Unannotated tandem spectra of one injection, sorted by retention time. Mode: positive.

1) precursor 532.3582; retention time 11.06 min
133.085 (5), 144.077 (8), 166.090 (3), 177.112 (5), 221.140 (3), 333.183 (3), 395.217 (2), 419.222 (3), 481.258 (2), 525.295 (3), 532.358 (100)

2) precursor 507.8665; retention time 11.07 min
133.084 (55), 144.078 (45), 166.087 (39), 177.111 (100), 377.218 (38), 481.261 (60)

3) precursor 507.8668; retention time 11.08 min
133.086 (100), 144.077 (60), 166.088 (34), 177.110 (77), 221.139 (29), 333.190 (28), 377.214 (66), 437.230 (40), 487.319 (29)

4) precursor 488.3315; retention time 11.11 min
177.111 (9), 481.263 (8), 485.379 (7), 488.331 (100)

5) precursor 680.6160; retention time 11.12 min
95.085 (4), 245.230 (7), 263.234 (8), 307.265 (31), 308.264 (9), 309.275 (5), 311.294 (100), 312.298 (21), 313.298 (5), 325.274 (12), 680.616 (54)

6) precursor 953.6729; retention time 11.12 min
953.673 (100)

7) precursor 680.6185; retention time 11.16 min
161.132 (5), 245.226 (3), 263.237 (5), 307.262 (33), 308.266 (6), 311.294 (100), 312.296 (21), 313.303 (6), 323.261 (4), 325.273 (9), 326.276 (3), 678.601 (6), 680.617 (49)

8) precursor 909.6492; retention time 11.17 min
909.647 (100)

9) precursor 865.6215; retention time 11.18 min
861.670 (1), 865.623 (100)

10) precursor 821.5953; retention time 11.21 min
821.595 (100)

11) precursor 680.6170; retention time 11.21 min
245.228 (4), 263.236 (7), 283.263 (15), 307.262 (30), 308.265 (5), 309.272 (5), 311.294 (100), 312.297 (26), 313.301 (5), 323.259 (16), 324.261 (4), 325.275 (13), 326.274 (5), 678.603 (16), 680.617 (45)

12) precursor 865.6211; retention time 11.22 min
865.622 (100)

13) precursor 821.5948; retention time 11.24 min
133.084 (2), 821.595 (100)

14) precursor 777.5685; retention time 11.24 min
184.073 (4), 777.569 (100)

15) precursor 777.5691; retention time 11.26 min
133.086 (1), 184.074 (3), 221.143 (1), 777.569 (100)

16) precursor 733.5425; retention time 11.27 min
731.526 (2), 733.544 (100)

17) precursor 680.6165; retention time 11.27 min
199.131 (5), 215.129 (7), 227.201 (6), 263.233 (5), 283.263 (13), 307.262 (15), 308.262 (4), 309.276 (5), 311.294 (100), 312.298 (31), 313.298 (7), 323.257 (37), 324.259 (8), 325.272 (8), 326.274 (3), 678.371 (3), 678.602 (37), 680.614 (22)

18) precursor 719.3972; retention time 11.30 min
599.445 (3), 719.398 (100)

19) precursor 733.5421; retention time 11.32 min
595.473 (5), 733.542 (100)

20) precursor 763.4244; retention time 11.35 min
761.574 (11), 763.423 (100)

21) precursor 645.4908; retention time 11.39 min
643.475 (12), 645.491 (100)

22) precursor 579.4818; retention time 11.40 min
227.200 (10), 255.232 (93), 256.235 (7), 283.263 (100), 284.267 (7), 311.294 (10)

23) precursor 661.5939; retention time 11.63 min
135.121 (5), 281.247 (9), 283.262 (16), 307.263 (72), 308.266 (20), 309.278 (100), 310.282 (23), 311.293 (7), 336.201 (5), 659.509 (6), 661.594 (27)

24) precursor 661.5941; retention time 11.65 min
283.262 (8), 305.249 (4), 307.262 (72), 308.266 (18), 309.278 (100), 310.281 (22), 311.291 (10), 659.509 (5), 659.573 (4), 661.592 (21)

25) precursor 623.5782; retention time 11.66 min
255.231 (10), 269.247 (100), 270.249 (14), 281.248 (17), 283.262 (38), 284.264 (8), 295.262 (16), 297.278 (23), 298.282 (5), 309.278 (77), 310.280 (15), 620.523 (5), 623.574 (17)

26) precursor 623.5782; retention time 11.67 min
139.114 (5), 255.233 (12), 269.247 (100), 270.250 (13), 281.247 (11), 282.255 (5), 283.263 (59), 284.265 (9), 295.263 (30), 296.269 (8), 297.278 (14), 309.279 (99), 310.282 (22), 311.286 (5), 621.529 (4), 623.578 (25)

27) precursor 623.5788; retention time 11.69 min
95.086 (4), 255.230 (6), 267.233 (5), 269.247 (100), 270.250 (16), 271.253 (4), 281.246 (19), 282.253 (4), 283.263 (57), 284.266 (16), 295.263 (38), 296.268 (13), 297.279 (22), 298.280 (5), 309.278 (91), 310.282 (17), 311.283 (6), 623.578 (20)

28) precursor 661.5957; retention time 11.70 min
95.084 (5), 109.103 (3), 283.261 (10), 305.247 (23), 306.249 (4), 307.263 (50), 308.267 (10), 309.279 (100), 310.282 (16), 311.294 (52), 312.295 (8), 661.596 (23)

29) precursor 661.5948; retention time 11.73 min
123.114 (5), 149.133 (6), 283.262 (11), 284.265 (5), 305.247 (38), 306.252 (11), 307.262 (76), 308.265 (16), 309.278 (100), 310.281 (26), 311.294 (71), 312.296 (16), 659.502 (6), 661.596 (32)

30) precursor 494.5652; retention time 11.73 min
270.319 (5), 494.565 (100)

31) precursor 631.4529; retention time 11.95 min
283.262 (20), 309.277 (14), 629.490 (10), 631.456 (100)

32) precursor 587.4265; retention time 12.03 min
585.476 (14), 587.426 (100)

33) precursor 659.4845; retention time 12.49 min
255.229 (4), 307.262 (5), 309.277 (16), 311.295 (6), 659.484 (100)

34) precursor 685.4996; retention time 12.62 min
282.247 (2), 682.564 (3), 683.485 (2), 683.566 (3), 685.500 (100)

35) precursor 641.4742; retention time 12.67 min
283.263 (15), 284.269 (4), 311.294 (15), 312.295 (5), 638.532 (2), 638.600 (6), 639.608 (5), 641.473 (100)

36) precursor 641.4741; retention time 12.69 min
283.262 (33), 284.265 (12), 311.292 (30), 312.297 (9), 638.541 (3), 638.606 (11), 639.607 (8), 641.473 (100)

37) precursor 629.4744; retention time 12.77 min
283.266 (5), 626.505 (6), 627.454 (6), 627.508 (5), 629.474 (100)

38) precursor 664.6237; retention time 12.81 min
227.198 (7), 269.247 (9), 283.262 (10), 307.258 (6), 309.279 (84), 310.281 (22), 311.294 (100), 312.297 (19), 663.116 (6), 664.622 (45)

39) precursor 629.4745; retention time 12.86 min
474.310 (6), 530.378 (4), 629.475 (100)

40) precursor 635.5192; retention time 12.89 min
283.262 (100), 284.265 (8), 309.280 (6), 311.293 (96), 312.298 (7), 633.455 (3), 633.504 (7), 635.522 (21)

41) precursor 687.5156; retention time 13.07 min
687.516 (100)

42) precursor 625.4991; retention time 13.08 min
283.264 (5), 622.542 (5), 625.500 (100)

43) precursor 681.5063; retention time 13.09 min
277.220 (7), 283.262 (100), 284.265 (19), 679.476 (5), 679.552 (6), 681.510 (16)

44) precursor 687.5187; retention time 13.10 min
284.265 (2), 685.554 (2), 687.518 (100)

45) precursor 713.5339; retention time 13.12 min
310.281 (5), 711.513 (6), 712.014 (3), 713.533 (100)

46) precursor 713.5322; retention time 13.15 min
712.013 (4), 713.534 (100)

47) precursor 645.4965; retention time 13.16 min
643.491 (100), 645.499 (15)

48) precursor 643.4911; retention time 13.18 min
253.218 (1), 283.266 (1), 284.266 (3), 285.267 (2), 311.299 (1), 312.297 (2), 313.298 (1), 640.612 (2), 643.490 (100)

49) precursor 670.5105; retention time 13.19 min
283.264 (9), 311.295 (7), 668.627 (7), 670.509 (100)

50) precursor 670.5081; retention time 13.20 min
283.262 (4), 311.290 (4), 670.509 (100)

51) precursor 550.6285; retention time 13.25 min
298.345 (3), 550.628 (100)

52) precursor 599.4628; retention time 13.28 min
596.492 (5), 599.462 (100)

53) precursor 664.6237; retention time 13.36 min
309.278 (91), 310.281 (18), 311.294 (100), 312.297 (17), 313.303 (5), 664.622 (29)

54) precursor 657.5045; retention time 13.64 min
654.536 (5), 657.505 (100)

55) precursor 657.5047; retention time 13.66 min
654.535 (7), 655.543 (5), 657.504 (100)

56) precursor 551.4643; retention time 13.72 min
298.346 (4), 299.350 (3), 551.464 (100)

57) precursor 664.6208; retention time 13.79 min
309.278 (76), 310.282 (26), 311.294 (100), 312.296 (20), 551.328 (5), 664.623 (25)

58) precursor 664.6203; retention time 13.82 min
283.263 (5), 309.277 (100), 310.282 (39), 311.294 (96), 312.296 (29), 313.298 (5), 339.324 (6), 664.621 (38)

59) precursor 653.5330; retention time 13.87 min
283.264 (4), 297.280 (8), 311.295 (9), 651.556 (12), 653.534 (100)

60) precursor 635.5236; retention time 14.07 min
283.262 (52), 284.265 (6), 311.294 (42), 312.300 (6), 615.588 (5), 633.545 (10), 635.524 (100)

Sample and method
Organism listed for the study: Homo sapiens
Mass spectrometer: maXis
Material: child mattress dust
Health: no asthma
Title: Mattress Dust
